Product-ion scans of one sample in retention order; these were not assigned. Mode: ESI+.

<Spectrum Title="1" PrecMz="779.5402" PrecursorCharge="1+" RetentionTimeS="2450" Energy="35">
<mz_array>761.359 755.778 749.871 693.578 684.444 667.340 607.243 596.394 523.191 519.419 518.531 501.363 500.517 281.138</mz_array>
<intensity_array>44 44 19 20 22 30 15 22 16 41 40 87 100 15</intensity_array>
</Spectrum>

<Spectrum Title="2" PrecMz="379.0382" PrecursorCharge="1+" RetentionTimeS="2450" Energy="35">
<mz_array>310.981 310.010</mz_array>
<intensity_array>100 31</intensity_array>
</Spectrum>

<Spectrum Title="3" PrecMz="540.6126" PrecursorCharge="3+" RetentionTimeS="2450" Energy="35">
<mz_array>808.629 736.489 626.536 522.757 511.157 482.543 481.147 465.989 446.484 359.390 355.418 327.169 292.433 159.133</mz_array>
<intensity_array>32 55 30 87 31 74 86 32 100 33 60 60 29 41</intensity_array>
</Spectrum>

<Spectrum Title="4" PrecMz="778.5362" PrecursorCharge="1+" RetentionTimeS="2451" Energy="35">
<mz_array>760.361 742.456 727.590 595.493 580.440 521.844 518.425 500.380 357.331 307.017</mz_array>
<intensity_array>5 17 29 21 4 5 48 100 12 5</intensity_array>
</Spectrum>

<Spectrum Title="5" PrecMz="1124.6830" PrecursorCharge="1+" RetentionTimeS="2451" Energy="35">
<mz_array>1106.642 1105.668 1096.619 1095.615 1066.639 1065.630 1038.596 995.586 994.538</mz_array>
<intensity_array>26 16 3 3 100 72 5 7 5</intensity_array>
</Spectrum>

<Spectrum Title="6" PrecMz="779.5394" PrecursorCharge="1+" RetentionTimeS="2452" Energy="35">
<mz_array>771.010 760.920 735.456 681.124 667.503 653.466 651.342 519.276 518.389 501.391 500.227 491.414 337.052 336.281</mz_array>
<intensity_array>25 14 10 6 10 9 12 17 94 54 100 10 10 12</intensity_array>
</Spectrum>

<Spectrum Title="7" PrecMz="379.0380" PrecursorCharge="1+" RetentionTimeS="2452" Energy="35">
<mz_array>310.998 310.008</mz_array>
<intensity_array>100 32</intensity_array>
</Spectrum>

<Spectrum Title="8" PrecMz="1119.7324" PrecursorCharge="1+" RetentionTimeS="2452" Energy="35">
<mz_array>1102.494 1101.883 1092.032 1060.880 1008.232 958.922 890.874 841.287 777.237 763.579 606.772 530.237 486.543</mz_array>
<intensity_array>100 80 23 31 10 30 11 59 58 69 8 13 39</intensity_array>
</Spectrum>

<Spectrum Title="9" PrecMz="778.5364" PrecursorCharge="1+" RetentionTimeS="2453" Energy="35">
<mz_array>761.687 759.565 750.191 747.974 680.237 637.259 595.158 548.969 518.410 500.302 491.806 363.204 282.078 227.102</mz_array>
<intensity_array>7 12 8 36 19 11 8 53 100 37 7 7 6 8</intensity_array>
</Spectrum>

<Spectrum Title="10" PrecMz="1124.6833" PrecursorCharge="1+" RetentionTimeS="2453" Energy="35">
<mz_array>1106.651 1105.677 1096.693 1095.645 1066.646 1065.694 1038.631 1037.674 995.658 994.601</mz_array>
<intensity_array>24 23 3 4 97 100 5 3 6 8</intensity_array>
</Spectrum>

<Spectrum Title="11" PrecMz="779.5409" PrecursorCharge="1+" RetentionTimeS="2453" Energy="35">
<mz_array>761.513 667.436 666.479 642.863 616.187 574.170 519.390 518.168 509.069 501.454 500.413 498.777 453.398 440.186</mz_array>
<intensity_array>16 21 10 36 17 7 26 32 11 72 100 7 9 14</intensity_array>
</Spectrum>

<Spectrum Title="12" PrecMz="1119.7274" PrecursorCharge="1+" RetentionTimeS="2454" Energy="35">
<mz_array>1081.542 1077.072 1075.664 985.478 962.387 938.899 910.673 592.482 573.533 558.169 525.950 514.488</mz_array>
<intensity_array>23 14 97 14 60 100 84 19 27 33 9 14</intensity_array>
</Spectrum>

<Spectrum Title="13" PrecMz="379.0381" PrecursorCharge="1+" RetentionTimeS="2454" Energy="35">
<mz_array>310.946 310.056</mz_array>
<intensity_array>100 40</intensity_array>
</Spectrum>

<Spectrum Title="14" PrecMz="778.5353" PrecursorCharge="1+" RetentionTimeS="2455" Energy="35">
<mz_array>689.284 680.387 666.334 616.879 595.423 566.384 526.207 518.358 500.364 440.999 389.460 357.040 312.338 260.122</mz_array>
<intensity_array>6 11 47 9 39 8 7 100 54 31 7 9 26 16</intensity_array>
</Spectrum>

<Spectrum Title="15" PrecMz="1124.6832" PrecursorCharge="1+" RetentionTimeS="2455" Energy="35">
<mz_array>1106.607 1105.635 1096.715 1095.663 1066.631 1065.703 1038.651 1037.706 995.745 994.804</mz_array>
<intensity_array>29 21 4 4 100 91 4 3 7 7</intensity_array>
</Spectrum>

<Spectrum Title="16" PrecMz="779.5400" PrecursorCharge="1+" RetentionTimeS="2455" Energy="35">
<mz_array>762.612 761.397 760.190 721.253 716.836 679.019 519.322 518.420 512.565 511.495 504.969 501.505 500.545 354.386</mz_array>
<intensity_array>21 28 13 18 18 16 28 100 11 11 29 16 65 12</intensity_array>
</Spectrum>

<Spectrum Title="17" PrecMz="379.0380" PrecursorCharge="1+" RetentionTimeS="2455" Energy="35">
<mz_array>311.103 310.149</mz_array>
<intensity_array>100 48</intensity_array>
</Spectrum>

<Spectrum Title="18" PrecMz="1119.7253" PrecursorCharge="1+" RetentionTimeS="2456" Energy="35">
<mz_array>1091.501 1065.414 1008.569 1005.436 994.385 934.054 910.630 907.742 876.379 848.355 795.182 780.222 751.500 500.409</mz_array>
<intensity_array>77 76 47 92 60 38 28 58 100 36 57 59 35 37</intensity_array>
</Spectrum>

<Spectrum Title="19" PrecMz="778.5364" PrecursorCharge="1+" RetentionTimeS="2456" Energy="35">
<mz_array>760.651 759.219 680.579 666.878 639.387 595.436 558.679 527.442 519.903 518.307 500.594 467.098 447.290 357.088</mz_array>
<intensity_array>9 22 12 14 17 34 80 24 19 79 100 31 23 43</intensity_array>
</Spectrum>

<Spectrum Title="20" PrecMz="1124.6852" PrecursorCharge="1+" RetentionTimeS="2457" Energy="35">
<mz_array>1106.616 1105.678 1096.676 1066.672 1065.710 1038.639 995.632 994.610</mz_array>
<intensity_array>24 12 3 100 45 4 7 4</intensity_array>
</Spectrum>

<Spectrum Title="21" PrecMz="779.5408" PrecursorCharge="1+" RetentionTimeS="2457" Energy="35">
<mz_array>760.829 756.912 719.066 616.889 610.845 593.889 568.477 519.010 512.115 501.304 500.347 480.408 427.410 371.135</mz_array>
<intensity_array>35 34 18 35 24 23 37 56 18 67 100 27 30 19</intensity_array>
</Spectrum>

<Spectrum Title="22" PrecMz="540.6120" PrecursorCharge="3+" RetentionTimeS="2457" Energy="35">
<mz_array>785.210 522.609 521.965 500.332 421.397 412.590 410.586 373.705 351.394 309.269 288.362 281.304 208.080 207.304</mz_array>
<intensity_array>100 46 75 92 34 35 69 40 37 34 53 46 42 34</intensity_array>
</Spectrum>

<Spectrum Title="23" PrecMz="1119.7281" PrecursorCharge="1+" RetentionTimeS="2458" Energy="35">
<mz_array>1092.765 1091.472 1075.570 963.422 958.516 915.650 910.660 891.261 828.562 795.164 777.581 763.224 676.902 588.547</mz_array>
<intensity_array>68 72 100 54 69 35 37 35 91 24 68 37 45 56</intensity_array>
</Spectrum>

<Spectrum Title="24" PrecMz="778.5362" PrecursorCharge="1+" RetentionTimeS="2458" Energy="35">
<mz_array>760.199 742.385 738.391 680.432 666.508 658.344 593.046 518.197 510.303 505.144 500.314 451.966 321.060 307.314</mz_array>
<intensity_array>32 46 26 22 13 13 14 34 9 7 100 12 7 7</intensity_array>
</Spectrum>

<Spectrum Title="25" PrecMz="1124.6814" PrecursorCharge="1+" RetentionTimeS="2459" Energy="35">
<mz_array>1106.661 1105.705 1096.790 1095.635 1066.643 1065.658 1038.611 1037.632 995.678 994.554 863.537</mz_array>
<intensity_array>24 22 4 4 100 99 5 3 6 8 3</intensity_array>
</Spectrum>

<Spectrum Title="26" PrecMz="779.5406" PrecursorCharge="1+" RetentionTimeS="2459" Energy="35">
<mz_array>761.297 743.397 697.637 681.562 667.605 666.244 599.648 533.470 519.488 506.521 501.310 500.342 441.127 396.476</mz_array>
<intensity_array>68 39 21 96 22 35 20 35 63 85 100 76 27 34</intensity_array>
</Spectrum>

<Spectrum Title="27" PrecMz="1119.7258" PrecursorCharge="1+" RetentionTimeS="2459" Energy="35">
<mz_array>1091.497 1077.041 1076.041 995.280 974.878 971.955 962.979 949.756 910.720 777.482 727.630 649.458 609.721 567.383</mz_array>
<intensity_array>94 41 18 46 23 21 18 30 22 100 43 33 50 15</intensity_array>
</Spectrum>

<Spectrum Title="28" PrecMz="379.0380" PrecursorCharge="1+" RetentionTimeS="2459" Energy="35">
<mz_array>310.958 310.001</mz_array>
<intensity_array>100 34</intensity_array>
</Spectrum>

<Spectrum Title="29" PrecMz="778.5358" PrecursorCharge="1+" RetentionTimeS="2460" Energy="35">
<mz_array>760.674 759.381 727.286 704.844 680.449 664.565 662.419 595.699 582.548 518.382 500.440 454.249 391.154 296.786</mz_array>
<intensity_array>25 12 39 22 12 12 12 12 10 40 100 21 17 21</intensity_array>
</Spectrum>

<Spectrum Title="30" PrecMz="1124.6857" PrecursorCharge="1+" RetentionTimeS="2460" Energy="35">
<mz_array>1106.615 1105.652 1096.682 1066.636 1065.660 1038.632 995.672 994.537</mz_array>
<intensity_array>25 9 4 100 39 5 7 4</intensity_array>
</Spectrum>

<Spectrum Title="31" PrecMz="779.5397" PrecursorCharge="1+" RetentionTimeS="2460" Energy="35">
<mz_array>744.248 743.422 720.367 681.380 667.713 634.246 616.956 519.200 518.237 501.154 500.398 424.305 317.139 286.093</mz_array>
<intensity_array>48 16 16 18 28 18 21 37 65 35 100 15 25 25</intensity_array>
</Spectrum>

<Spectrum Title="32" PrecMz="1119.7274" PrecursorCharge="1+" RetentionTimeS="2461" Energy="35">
<mz_array>1101.001 1091.667 1076.053 1061.848 1032.232 1016.809 1009.123 1002.389 912.341 910.543 777.344 763.592 654.554 520.891</mz_array>
<intensity_array>8 39 100 65 63 14 18 42 19 9 63 10 41 4</intensity_array>
</Spectrum>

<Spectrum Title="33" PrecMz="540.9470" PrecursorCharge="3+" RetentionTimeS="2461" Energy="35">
<mz_array>737.333 736.593 680.091 525.758 509.927 498.433 491.393</mz_array>
<intensity_array>7 100 8 10 19 4 14</intensity_array>
</Spectrum>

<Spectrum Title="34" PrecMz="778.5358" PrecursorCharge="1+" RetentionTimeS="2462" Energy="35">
<mz_array>760.665 700.961 699.006 692.223 666.333 600.137 595.249 553.493 524.153 518.395 500.331 466.988 401.071 371.976</mz_array>
<intensity_array>7 5 6 5 4 3 13 5 8 87 100 7 3 13</intensity_array>
</Spectrum>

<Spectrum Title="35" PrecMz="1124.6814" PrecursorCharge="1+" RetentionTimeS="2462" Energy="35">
<mz_array>1106.655 1105.647 1096.638 1095.710 1066.616 1065.692 1038.652 1037.633 995.613 994.574 863.433</mz_array>
<intensity_array>28 23 3 3 97 100 4 3 7 7 3</intensity_array>
</Spectrum>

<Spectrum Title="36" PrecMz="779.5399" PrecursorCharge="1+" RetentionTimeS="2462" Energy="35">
<mz_array>762.190 761.005 743.154 622.293 607.292 596.782 595.307 590.240 543.444 519.299 518.227 512.965 501.378 500.540</mz_array>
<intensity_array>6 14 15 6 8 6 12 5 6 12 50 5 12 100</intensity_array>
</Spectrum>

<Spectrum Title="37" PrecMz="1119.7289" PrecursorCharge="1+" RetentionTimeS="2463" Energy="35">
<mz_array>1091.450 1089.757 1088.159 1074.322 1041.143 962.564 883.729 837.583 811.004 743.873 602.629 538.322 536.351 473.213</mz_array>
<intensity_array>17 43 28 42 22 100 12 23 100 36 17 25 16 12</intensity_array>
</Spectrum>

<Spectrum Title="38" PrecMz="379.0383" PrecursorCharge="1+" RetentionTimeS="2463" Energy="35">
<mz_array>311.052 310.116</mz_array>
<intensity_array>100 40</intensity_array>
</Spectrum>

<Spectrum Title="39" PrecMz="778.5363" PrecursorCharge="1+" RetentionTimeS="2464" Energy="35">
<mz_array>761.381 760.087 737.223 722.522 718.166 659.249 595.314 580.384 518.250 502.885 500.477 429.949 309.373</mz_array>
<intensity_array>27 32 17 9 10 9 4 8 100 11 65 6 9</intensity_array>
</Spectrum>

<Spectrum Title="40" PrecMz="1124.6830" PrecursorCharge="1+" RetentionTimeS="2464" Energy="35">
<mz_array>1106.654 1105.707 1096.634 1066.616 1065.647 1038.661 995.593 994.691</mz_array>
<intensity_array>23 19 4 100 71 4 6 7</intensity_array>
</Spectrum>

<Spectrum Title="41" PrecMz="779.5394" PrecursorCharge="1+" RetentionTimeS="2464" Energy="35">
<mz_array>762.386 761.319 747.227 685.729 681.624 660.939 609.345 591.867 519.234 518.329 500.597 452.931 401.024 339.397</mz_array>
<intensity_array>10 44 10 16 18 20 10 13 32 71 100 19 11 12</intensity_array>
</Spectrum>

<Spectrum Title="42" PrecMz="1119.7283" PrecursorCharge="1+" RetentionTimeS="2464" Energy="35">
<mz_array>1100.981 1091.704 1084.413 1062.666 1061.452 893.745 890.577 887.479 877.621 850.735 837.084 778.814 763.616 381.427</mz_array>
<intensity_array>48 42 50 17 18 16 29 18 100 59 49 74 14 15</intensity_array>
</Spectrum>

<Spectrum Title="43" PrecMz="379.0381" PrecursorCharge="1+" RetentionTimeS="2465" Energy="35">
<mz_array>310.974 310.039</mz_array>
<intensity_array>100 39</intensity_array>
</Spectrum>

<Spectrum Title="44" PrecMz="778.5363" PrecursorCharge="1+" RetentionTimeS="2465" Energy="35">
<mz_array>761.173 759.626 757.953 742.453 702.346 665.240 656.109 562.392 536.280 528.575 518.375 500.345 356.156 280.981</mz_array>
<intensity_array>12 26 29 33 9 10 11 11 10 21 84 100 14 10</intensity_array>
</Spectrum>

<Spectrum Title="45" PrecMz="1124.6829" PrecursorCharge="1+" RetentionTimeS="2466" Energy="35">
<mz_array>1106.651 1105.651 1096.563 1066.623 1065.652 1038.646 995.678 994.668</mz_array>
<intensity_array>25 12 3 100 55 3 7 4</intensity_array>
</Spectrum>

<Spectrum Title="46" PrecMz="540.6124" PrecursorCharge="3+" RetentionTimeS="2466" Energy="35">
<mz_array>919.861 736.583 524.965 523.481 504.522 491.171 464.469 453.608 430.479 339.167 327.397 318.256 302.899 297.764</mz_array>
<intensity_array>33 100 18 15 24 61 18 19 22 27 12 24 11 25</intensity_array>
</Spectrum>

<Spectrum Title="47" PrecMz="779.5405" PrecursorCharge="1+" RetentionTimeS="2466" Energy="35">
<mz_array>761.330 727.339 700.751 699.436 667.385 595.558 569.336 559.222 519.450 518.286 501.254 500.288 430.983 429.847</mz_array>
<intensity_array>78 19 17 19 22 15 44 19 33 95 47 100 15 26</intensity_array>
</Spectrum>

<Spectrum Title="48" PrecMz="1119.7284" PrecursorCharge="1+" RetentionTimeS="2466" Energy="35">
<mz_array>1101.305 1091.851 1060.490 995.667 985.597 973.388 914.639 887.612 884.274 811.304 799.694 782.449 722.661 708.253</mz_array>
<intensity_array>18 100 10 8 14 18 10 19 16 41 10 20 18 22</intensity_array>
</Spectrum>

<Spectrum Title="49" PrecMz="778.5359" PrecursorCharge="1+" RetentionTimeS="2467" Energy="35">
<mz_array>761.786 761.132 760.041 699.955 680.389 599.059 595.160 566.968 558.719 521.402 518.285 500.286 468.161 441.137</mz_array>
<intensity_array>13 32 21 9 7 10 19 9 13 8 52 100 8 13</intensity_array>
</Spectrum>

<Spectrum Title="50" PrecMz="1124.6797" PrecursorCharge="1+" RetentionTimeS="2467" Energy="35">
<mz_array>1106.605 1105.667 1096.736 1095.780 1066.677 1065.804 1038.543 995.664 994.592</mz_array>
<intensity_array>29 13 4 4 100 73 5 8 6</intensity_array>
</Spectrum>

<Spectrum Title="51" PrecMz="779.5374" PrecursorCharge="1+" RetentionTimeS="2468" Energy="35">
<mz_array>762.392 761.458 760.219 692.230 662.179 595.570 521.095 518.526 501.349 500.318 452.159 425.412 393.279 362.963</mz_array>
<intensity_array>24 34 29 21 19 26 49 81 100 90 41 18 20 17</intensity_array>
</Spectrum>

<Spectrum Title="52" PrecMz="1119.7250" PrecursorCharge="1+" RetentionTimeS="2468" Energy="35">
<mz_array>1101.361 1091.553 1089.692 1075.144 974.739 962.785 948.791 894.591 880.837 812.348 796.319 795.247 781.111 506.945</mz_array>
<intensity_array>65 100 33 29 81 59 55 56 60 44 30 37 34 87</intensity_array>
</Spectrum>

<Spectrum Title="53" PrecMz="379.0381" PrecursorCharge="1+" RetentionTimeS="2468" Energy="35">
<mz_array>311.020 310.116</mz_array>
<intensity_array>100 38</intensity_array>
</Spectrum>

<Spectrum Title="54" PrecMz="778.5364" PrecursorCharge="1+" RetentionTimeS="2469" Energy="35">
<mz_array>761.388 731.918 642.824 620.794 581.272 564.201 518.453 504.949 503.481 500.343 441.179 343.266 282.125 265.196</mz_array>
<intensity_array>4 6 18 21 7 32 46 7 5 100 4 6 5 12</intensity_array>
</Spectrum>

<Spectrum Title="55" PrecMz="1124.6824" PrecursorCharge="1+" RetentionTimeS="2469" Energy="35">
<mz_array>1106.689 1105.708 1096.697 1066.634 1065.671 1038.705 1037.600 995.662 994.514</mz_array>
<intensity_array>26 18 3 100 85 4 3 7 7</intensity_array>
</Spectrum>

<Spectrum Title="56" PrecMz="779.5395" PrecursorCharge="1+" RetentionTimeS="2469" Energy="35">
<mz_array>762.199 740.764 723.423 669.621 666.389 617.118 596.554 519.269 501.395 500.301 356.359 327.287 324.173 258.949</mz_array>
<intensity_array>74 21 29 47 26 58 33 45 100 68 26 30 27 26</intensity_array>
</Spectrum>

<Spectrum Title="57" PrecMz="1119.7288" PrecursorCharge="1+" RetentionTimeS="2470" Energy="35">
<mz_array>1098.775 1091.945 1023.769 931.800 910.841 813.348 810.616 769.314 736.589 722.409 667.653 655.617 568.503 412.084</mz_array>
<intensity_array>84 99 75 22 38 27 100 32 21 9 6 20 15 13</intensity_array>
</Spectrum>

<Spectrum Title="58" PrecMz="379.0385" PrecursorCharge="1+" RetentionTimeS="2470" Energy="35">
<mz_array>311.027 309.977</mz_array>
<intensity_array>100 31</intensity_array>
</Spectrum>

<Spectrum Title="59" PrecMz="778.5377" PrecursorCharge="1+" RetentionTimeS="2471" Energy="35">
<mz_array>761.293 760.447 743.840 665.991 646.437 606.530 587.482 553.469 518.336 504.337 500.381 447.163 442.264 376.368</mz_array>
<intensity_array>37 72 12 14 54 12 13 28 80 14 100 9 4 44</intensity_array>
</Spectrum>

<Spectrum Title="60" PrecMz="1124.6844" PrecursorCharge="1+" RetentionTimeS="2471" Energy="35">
<mz_array>1106.700 1105.636 1066.622 1065.646 1038.663 995.721 994.797</mz_array>
<intensity_array>23 14 100 61 4 7 6</intensity_array>
</Spectrum>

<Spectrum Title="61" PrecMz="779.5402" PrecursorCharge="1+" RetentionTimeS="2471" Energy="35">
<mz_array>761.422 751.110 747.528 719.611 647.420 641.258 617.300 616.643 577.892 519.268 518.238 501.431 500.329 355.407</mz_array>
<intensity_array>40 7 7 9 6 8 8 6 11 11 53 24 100 9</intensity_array>
</Spectrum>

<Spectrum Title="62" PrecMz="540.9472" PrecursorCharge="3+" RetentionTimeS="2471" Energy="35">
<mz_array>736.682 728.513 680.980 626.263 556.382 525.976 509.959 491.824 482.908 449.483</mz_array>
<intensity_array>100 5 6 4 3 12 13 5 3 3</intensity_array>
</Spectrum>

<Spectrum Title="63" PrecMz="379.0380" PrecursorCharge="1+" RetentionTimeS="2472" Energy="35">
<mz_array>310.969 310.010</mz_array>
<intensity_array>100 34</intensity_array>
</Spectrum>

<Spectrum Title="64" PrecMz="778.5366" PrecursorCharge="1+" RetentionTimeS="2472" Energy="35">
<mz_array>761.509 760.448 709.443 662.281 635.472 616.099 610.137 595.502 518.329 504.764 500.436 445.869 420.394 250.919</mz_array>
<intensity_array>31 30 12 19 8 13 7 9 27 4 100 28 19 12</intensity_array>
</Spectrum>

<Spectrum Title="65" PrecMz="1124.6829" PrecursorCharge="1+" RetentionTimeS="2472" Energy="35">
<mz_array>1106.651 1105.693 1096.646 1095.613 1066.632 1065.624 1038.629 1037.661 995.621 994.517</mz_array>
<intensity_array>25 22 3 4 92 100 3 4 7 8</intensity_array>
</Spectrum>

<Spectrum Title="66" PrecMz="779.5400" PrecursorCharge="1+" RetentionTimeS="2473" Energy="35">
<mz_array>762.281 761.222 758.462 727.746 681.185 629.394 607.507 518.221 501.365 500.442 484.949 451.250 445.017 223.261</mz_array>
<intensity_array>9 42 17 13 30 16 13 80 17 100 31 25 8 16</intensity_array>
</Spectrum>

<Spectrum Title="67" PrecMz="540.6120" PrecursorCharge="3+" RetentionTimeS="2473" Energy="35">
<mz_array>736.334 626.087 531.131 523.471 522.315 510.313 491.119 482.204 476.507 455.133 360.937 327.324 234.219 227.169</mz_array>
<intensity_array>63 19 28 25 19 81 28 91 32 53 100 42 48 52</intensity_array>
</Spectrum>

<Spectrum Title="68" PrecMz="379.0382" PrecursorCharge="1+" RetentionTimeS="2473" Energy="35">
<mz_array>310.967 309.967</mz_array>
<intensity_array>100 31</intensity_array>
</Spectrum>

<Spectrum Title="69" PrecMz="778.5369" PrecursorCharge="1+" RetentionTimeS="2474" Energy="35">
<mz_array>720.330 666.554 655.374 575.244 520.833 518.332 500.320 466.318 431.316 258.181</mz_array>
<intensity_array>7 14 13 22 12 49 100 19 5 5</intensity_array>
</Spectrum>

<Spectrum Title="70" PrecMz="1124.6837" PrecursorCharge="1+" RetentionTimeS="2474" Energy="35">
<mz_array>1106.686 1105.765 1096.640 1095.718 1066.647 1065.703 1038.661 1037.669 995.668 994.648</mz_array>
<intensity_array>23 25 3 3 99 100 4 4 6 8</intensity_array>
</Spectrum>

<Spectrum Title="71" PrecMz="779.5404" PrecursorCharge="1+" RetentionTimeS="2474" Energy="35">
<mz_array>761.341 751.464 680.473 661.521 648.439 607.710 595.578 523.285 519.378 518.354 501.213 500.358 477.270 441.402</mz_array>
<intensity_array>12 5 5 8 4 6 8 5 17 62 8 100 9 5</intensity_array>
</Spectrum>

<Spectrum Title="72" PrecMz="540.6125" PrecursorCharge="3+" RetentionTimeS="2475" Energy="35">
<mz_array>737.430 736.753 680.393 626.202 533.913 525.227 522.444 510.139 506.053 497.862 491.545 327.126</mz_array>
<intensity_array>8 100 3 3 5 5 3 9 3 7 30 3</intensity_array>
</Spectrum>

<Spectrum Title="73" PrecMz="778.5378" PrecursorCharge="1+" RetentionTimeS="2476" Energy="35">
<mz_array>760.462 717.456 689.554 666.151 664.404 616.762 606.315 567.461 556.240 554.044 518.218 500.668 500.058 422.200</mz_array>
<intensity_array>70 14 16 50 11 25 15 12 21 12 51 18 100 17</intensity_array>
</Spectrum>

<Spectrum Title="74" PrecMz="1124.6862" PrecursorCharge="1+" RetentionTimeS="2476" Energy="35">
<mz_array>1106.625 1105.613 1096.664 1095.594 1066.616 1065.646 1038.637 995.622 994.562</mz_array>
<intensity_array>26 18 3 3 100 82 3 7 6</intensity_array>
</Spectrum>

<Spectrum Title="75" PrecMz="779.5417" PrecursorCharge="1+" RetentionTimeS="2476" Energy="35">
<mz_array>761.503 733.797 700.857 667.463 632.455 608.233 567.516 552.106 527.340 519.289 518.459 501.566 500.294 415.404</mz_array>
<intensity_array>41 25 10 18 13 23 18 10 9 28 85 20 100 12</intensity_array>
</Spectrum>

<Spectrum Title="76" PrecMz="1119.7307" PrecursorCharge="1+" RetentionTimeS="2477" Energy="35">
<mz_array>1101.721 1092.342 1091.224 1089.492 1061.429 990.581 970.628 962.785 846.958 839.776 810.903 714.407 505.247 418.327</mz_array>
<intensity_array>22 27 17 31 13 34 25 14 22 100 78 33 57 39</intensity_array>
</Spectrum>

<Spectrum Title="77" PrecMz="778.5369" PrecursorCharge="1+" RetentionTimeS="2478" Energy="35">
<mz_array>760.574 698.591 687.909 680.136 678.630 650.305 616.661 593.589 518.314 511.346 500.409 429.283 353.293 264.850</mz_array>
<intensity_array>25 4 5 16 10 6 12 11 5 6 100 4 5 7</intensity_array>
</Spectrum>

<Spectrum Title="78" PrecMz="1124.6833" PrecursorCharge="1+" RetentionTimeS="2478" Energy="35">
<mz_array>1106.634 1105.608 1096.712 1066.612 1065.646 1038.727 995.573 994.495</mz_array>
<intensity_array>26 17 4 100 69 4 7 6</intensity_array>
</Spectrum>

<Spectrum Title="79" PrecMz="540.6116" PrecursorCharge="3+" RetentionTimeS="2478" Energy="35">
<mz_array>679.703 524.264 523.188 522.158 504.631 497.691 495.160 467.295 461.515 418.174 397.074 276.974 249.373 184.967</mz_array>
<intensity_array>100 65 27 47 28 22 25 32 40 34 22 25 31 25</intensity_array>
</Spectrum>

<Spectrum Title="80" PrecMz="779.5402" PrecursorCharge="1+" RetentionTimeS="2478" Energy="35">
<mz_array>762.287 761.275 744.271 727.502 711.554 693.604 681.461 667.587 651.738 519.404 518.398 501.264 500.226 431.439</mz_array>
<intensity_array>29 42 11 46 15 12 15 20 15 47 100 44 44 10</intensity_array>
</Spectrum>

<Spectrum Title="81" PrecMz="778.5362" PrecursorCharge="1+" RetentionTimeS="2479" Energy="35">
<mz_array>723.959 699.500 688.389 666.718 664.914 595.428 520.180 519.147 518.368 508.234 500.380 485.008 441.424 340.198</mz_array>
<intensity_array>16 20 12 17 13 29 13 22 34 25 100 14 16 17</intensity_array>
</Spectrum>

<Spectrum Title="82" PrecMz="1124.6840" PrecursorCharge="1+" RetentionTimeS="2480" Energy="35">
<mz_array>1106.664 1105.694 1096.777 1095.672 1066.644 1065.667 1038.721 1037.608 995.601 994.549</mz_array>
<intensity_array>23 22 4 4 100 94 4 3 8 7</intensity_array>
</Spectrum>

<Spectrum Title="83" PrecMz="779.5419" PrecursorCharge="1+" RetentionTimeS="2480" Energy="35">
<mz_array>760.988 743.117 682.602 667.945 666.316 618.229 617.224 519.448 518.511 501.150 500.045 446.206 358.194 343.038</mz_array>
<intensity_array>20 32 38 21 20 19 32 25 24 100 42 20 18 27</intensity_array>
</Spectrum>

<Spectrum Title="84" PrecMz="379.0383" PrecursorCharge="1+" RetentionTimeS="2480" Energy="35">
<mz_array>311.011 310.015</mz_array>
<intensity_array>100 28</intensity_array>
</Spectrum>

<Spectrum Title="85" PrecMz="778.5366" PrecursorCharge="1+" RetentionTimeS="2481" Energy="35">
<mz_array>760.424 742.429 700.008 661.734 647.578 595.334 586.352 565.431 518.261 500.370 429.012 340.901 263.269 242.184</mz_array>
<intensity_array>57 25 34 20 35 23 27 56 17 100 25 23 12 21</intensity_array>
</Spectrum>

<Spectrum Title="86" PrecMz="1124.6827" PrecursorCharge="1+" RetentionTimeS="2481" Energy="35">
<mz_array>1106.659 1105.670 1096.765 1095.640 1066.635 1065.707 1038.695 1037.713 995.618 994.564</mz_array>
<intensity_array>26 23 3 4 94 100 3 4 7 8</intensity_array>
</Spectrum>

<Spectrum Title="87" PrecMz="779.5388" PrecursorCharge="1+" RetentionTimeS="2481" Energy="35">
<mz_array>762.563 761.364 760.372 667.420 601.316 587.448 567.184 519.248 518.222 501.401 500.407 480.408 437.433 309.321</mz_array>
<intensity_array>5 8 5 13 5 6 7 18 72 37 100 4 8 10</intensity_array>
</Spectrum>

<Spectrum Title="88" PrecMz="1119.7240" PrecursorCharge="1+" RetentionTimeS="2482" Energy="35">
<mz_array>1101.909 1101.244 1092.786 1089.993 1076.791 971.570 910.342 895.543 797.532 781.477 779.571 763.683 736.241 673.477</mz_array>
<intensity_array>17 17 51 38 20 15 57 37 13 34 14 33 11 100</intensity_array>
</Spectrum>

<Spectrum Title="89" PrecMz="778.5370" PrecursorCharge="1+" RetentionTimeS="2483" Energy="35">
<mz_array>760.523 742.553 727.696 700.582 667.057 648.487 623.729 518.422 505.016 500.373 467.373 416.836 338.957 282.873</mz_array>
<intensity_array>21 5 7 19 3 4 4 63 9 100 8 5 7 3</intensity_array>
</Spectrum>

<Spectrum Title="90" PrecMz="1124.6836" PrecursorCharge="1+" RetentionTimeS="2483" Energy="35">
<mz_array>1106.625 1105.652 1096.652 1066.629 1065.638 1038.599 995.714 994.759</mz_array>
<intensity_array>25 10 4 100 42 4 7 4</intensity_array>
</Spectrum>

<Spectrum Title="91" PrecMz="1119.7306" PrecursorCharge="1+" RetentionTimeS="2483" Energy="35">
<mz_array>1101.773 1093.068 1089.768 1061.418 969.768 962.943 922.778 913.554 900.066 862.472 810.762 777.686 647.860 501.267</mz_array>
<intensity_array>48 61 27 100 31 32 46 44 35 31 57 48 50 48</intensity_array>
</Spectrum>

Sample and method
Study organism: Brassica oleracea var. capitata
Acquired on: LTQ-FT (Thermo Fisher Scientific)
Run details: tissue: leaf; cultivar: T-767; organism: Brassica oleracea var. capitata
Dataset: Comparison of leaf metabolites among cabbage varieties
